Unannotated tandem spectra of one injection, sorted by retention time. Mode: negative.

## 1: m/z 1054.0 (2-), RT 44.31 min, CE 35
701.4 4
942.4 4
1005.2 4
1012.4 2
1014.0 7
1018.5 3
1021.1 5
1023.1 7
1027.3 16
1030.0 3
1036.1 100
1111.4 3

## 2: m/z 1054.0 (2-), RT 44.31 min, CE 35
701.3 3
942.4 2
1005.9 2
1014.4 6
1021.5 4
1023.5 7
1027.3 11
1028.1 8
1030.4 2
1032.4 2
1036.4 100
1037.1 28
1987.9 3

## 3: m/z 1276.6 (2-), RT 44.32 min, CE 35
1166.0 5
1175.2 12
1182.3 4
1188.1 16
1188.7 9
1197.0 36
1197.7 18
1203.9 6
1210.3 38
1219.1 55
1219.7 29
1223.8 11
1232.6 9
1233.2 6
1236.8 15
1239.8 6
1245.8 69
1253.2 5
1254.9 100
1258.8 25
1517.7 4
1939.3 9

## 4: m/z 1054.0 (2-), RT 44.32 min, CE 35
943.5 2
1014.9 5
1015.6 3
1019.3 2
1021.9 4
1023.9 5
1027.8 10
1028.7 11
1030.8 3
1033.1 3
1036.9 100
1037.6 27

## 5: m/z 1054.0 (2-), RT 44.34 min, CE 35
701.3 3
942.5 2
1014.3 6
1018.7 2
1021.3 4
1023.0 3
1023.7 3
1027.3 14
1028.0 5
1031.9 2
1036.3 100
1111.5 2

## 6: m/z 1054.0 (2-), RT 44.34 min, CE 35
701.4 4
942.5 3
1005.2 3
1014.1 7
1021.1 4
1022.9 6
1027.3 17
1030.1 3
1032.1 3
1036.1 100
1111.5 3

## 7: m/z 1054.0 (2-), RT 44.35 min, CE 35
701.3 3
912.4 2
943.5 2
996.8 2
1006.1 2
1012.5 3
1014.4 5
1015.1 3
1021.4 3
1022.1 2
1023.5 7
1027.4 10
1028.0 9
1028.7 3
1030.7 3
1032.2 3
1036.5 100
1037.1 41

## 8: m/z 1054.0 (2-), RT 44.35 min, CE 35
701.3 2
702.3 3
1006.2 4
1013.3 2
1015.2 6
1021.5 3
1022.2 5
1023.5 3
1024.2 7
1027.9 10
1028.7 10
1031.1 4
1032.7 3
1036.7 49
1037.4 100
1948.6 3

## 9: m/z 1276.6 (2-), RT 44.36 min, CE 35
1166.1 7
1175.3 8
1181.4 4
1182.3 4
1188.3 16
1197.0 30
1197.7 25
1210.0 20
1210.6 15
1219.0 44
1219.6 34
1223.6 4
1224.2 4
1231.0 5
1232.8 17
1236.8 18
1245.8 67
1252.6 8
1254.8 100
1258.8 26
1261.7 4
1517.6 4

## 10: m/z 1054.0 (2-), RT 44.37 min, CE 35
1014.8 4
1021.8 3
1023.4 3
1024.1 3
1027.9 9
1028.6 8
1030.8 3
1032.7 3
1036.8 100
1037.6 15

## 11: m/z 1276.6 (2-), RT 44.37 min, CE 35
1146.8 4
1166.1 6
1174.9 8
1175.7 5
1181.8 4
1188.3 24
1197.0 30
1197.6 15
1203.6 5
1204.5 4
1209.5 6
1210.4 30
1218.5 11
1219.3 71
1223.9 10
1232.9 13
1236.8 17
1245.8 68
1252.9 5
1254.9 100
1258.8 29
1969.1 5

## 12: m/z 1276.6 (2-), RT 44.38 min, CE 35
1087.6 5
1166.0 8
1175.3 12
1181.4 5
1188.0 21
1197.1 62
1201.0 6
1204.2 7
1210.1 44
1218.5 17
1219.1 63
1223.6 10
1232.7 16
1236.6 21
1245.0 7
1245.6 60
1252.6 9
1254.6 100
1257.5 5
1258.6 26
1261.5 6
1517.6 7

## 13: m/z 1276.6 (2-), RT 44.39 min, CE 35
1165.8 8
1175.1 7
1175.9 8
1188.3 23
1189.1 8
1197.0 41
1197.9 40
1201.4 8
1210.3 47
1211.0 14
1219.0 63
1219.8 79
1232.9 17
1236.8 23
1237.7 8
1245.9 85
1246.7 27
1254.6 58
1255.4 100
1258.8 32
1259.6 8
1261.7 7

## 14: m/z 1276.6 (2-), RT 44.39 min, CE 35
1175.4 13
1188.5 17
1189.1 19
1197.4 46
1198.3 31
1210.6 39
1211.2 18
1219.5 81
1220.2 50
1224.3 19
1233.0 10
1233.8 12
1237.3 26
1240.3 9
1246.1 69
1246.8 49
1255.1 100
1255.7 66
1259.1 25
1259.7 21
1262.3 10
1984.2 65

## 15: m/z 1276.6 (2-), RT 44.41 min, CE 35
1175.3 14
1181.9 6
1188.3 18
1189.1 5
1196.9 25
1197.7 43
1204.5 7
1210.3 34
1211.2 11
1219.0 44
1219.7 50
1220.3 14
1224.1 12
1232.9 13
1236.9 11
1237.7 10
1245.9 77
1246.7 17
1254.9 100
1255.6 35
1259.0 29
1259.6 6

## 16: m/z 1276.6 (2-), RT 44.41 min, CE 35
1087.6 6
1166.2 4
1175.1 18
1178.9 4
1182.0 4
1188.1 20
1197.0 63
1203.3 5
1210.1 38
1219.0 90
1223.7 15
1230.7 5
1232.5 18
1236.6 23
1239.6 7
1245.5 64
1252.6 8
1254.5 100
1257.8 5
1258.6 32
1261.6 6
1517.9 6

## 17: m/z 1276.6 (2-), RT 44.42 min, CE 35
1166.5 8
1175.5 16
1183.0 7
1188.0 10
1188.9 38
1197.0 14
1197.9 89
1201.9 9
1204.4 8
1210.8 80
1219.5 100
1220.4 51
1224.4 15
1233.3 23
1237.4 27
1246.2 83
1246.9 67
1253.3 13
1255.0 88
1255.7 98
1259.0 36
1259.8 29

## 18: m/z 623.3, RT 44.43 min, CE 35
579.4 100

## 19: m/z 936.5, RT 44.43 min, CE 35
715.5 23
733.5 3
900.5 20
918.5 100

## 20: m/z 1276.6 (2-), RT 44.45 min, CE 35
1146.8 6
1175.5 10
1188.0 8
1188.8 16
1197.0 25
1197.9 30
1204.1 9
1210.4 35
1211.2 10
1219.0 44
1219.8 56
1223.8 10
1232.7 11
1236.9 11
1245.9 59
1246.7 18
1253.0 5
1254.9 100
1255.7 21
1258.9 28
1259.7 6
1262.0 7

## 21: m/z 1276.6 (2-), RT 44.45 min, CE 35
1146.6 4
1165.9 10
1168.8 6
1175.0 15
1187.9 18
1196.9 46
1201.4 7
1210.0 34
1214.7 4
1219.0 84
1223.7 10
1232.7 15
1236.6 22
1239.5 6
1245.6 80
1252.4 5
1254.5 100
1258.0 20
1258.7 23
1260.7 4
1261.6 8
1517.6 5

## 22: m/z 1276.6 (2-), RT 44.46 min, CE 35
1166.9 4
1175.3 5
1176.2 9
1182.0 4
1188.4 12
1189.2 11
1197.5 39
1198.3 16
1204.7 5
1210.5 23
1211.3 19
1219.6 64
1220.4 27
1224.3 8
1233.0 8
1233.8 8
1237.3 16
1246.3 67
1247.2 8
1255.3 100
1256.3 6
1259.3 32

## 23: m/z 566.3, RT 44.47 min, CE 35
227.1 3
239.2 10
255.2 2
326.3 43
340.2 3
373.4 2
417.2 15
435.3 22
437.3 3
548.3 100

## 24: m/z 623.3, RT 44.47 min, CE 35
579.4 100

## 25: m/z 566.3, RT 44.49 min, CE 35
238.2 2
239.2 8
255.2 3
326.3 44
340.3 3
373.3 3
417.2 14
435.3 26
437.4 5
548.3 100

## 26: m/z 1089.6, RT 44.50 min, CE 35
348.8 11
802.7 12
884.6 11
915.0 30
933.1 11
957.4 12
973.8 13
979.3 12
996.6 23
999.0 27
1024.3 18
1029.3 14
1034.1 12
1036.2 38
1043.3 41
1044.9 23
1052.8 12
1058.1 65
1065.5 16
1067.3 93
1071.3 100
1072.4 17

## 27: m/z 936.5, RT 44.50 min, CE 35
635.5 3
715.6 19
733.6 2
900.4 18
918.5 100

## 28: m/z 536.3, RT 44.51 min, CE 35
194.1 2
209.2 4
226.1 100
227.1 2
309.3 4
326.1 3
341.0 8
342.1 10
367.2 5
368.1 7
377.3 30
421.3 21
473.4 3
492.5 8
517.8 3
518.7 3

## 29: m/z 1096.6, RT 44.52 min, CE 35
671.6 7
709.5 30
806.5 13
822.6 17
947.1 7
993.8 7
998.1 11
1023.3 13
1025.6 7
1034.7 69
1038.4 39
1052.5 30
1064.9 13
1065.8 10
1066.6 22
1073.9 28
1074.7 44
1078.3 100
1079.0 9
1081.4 39
1082.2 24
1085.8 9

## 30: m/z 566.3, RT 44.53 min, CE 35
239.2 11
255.2 3
282.3 2
326.2 49
340.3 7
353.2 3
417.3 16
435.2 29
437.3 3
504.4 2
548.3 100

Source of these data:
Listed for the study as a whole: food metagenome, blank sample
Mass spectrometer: LTQ-FT (Thermo Fisher Scientific)
Run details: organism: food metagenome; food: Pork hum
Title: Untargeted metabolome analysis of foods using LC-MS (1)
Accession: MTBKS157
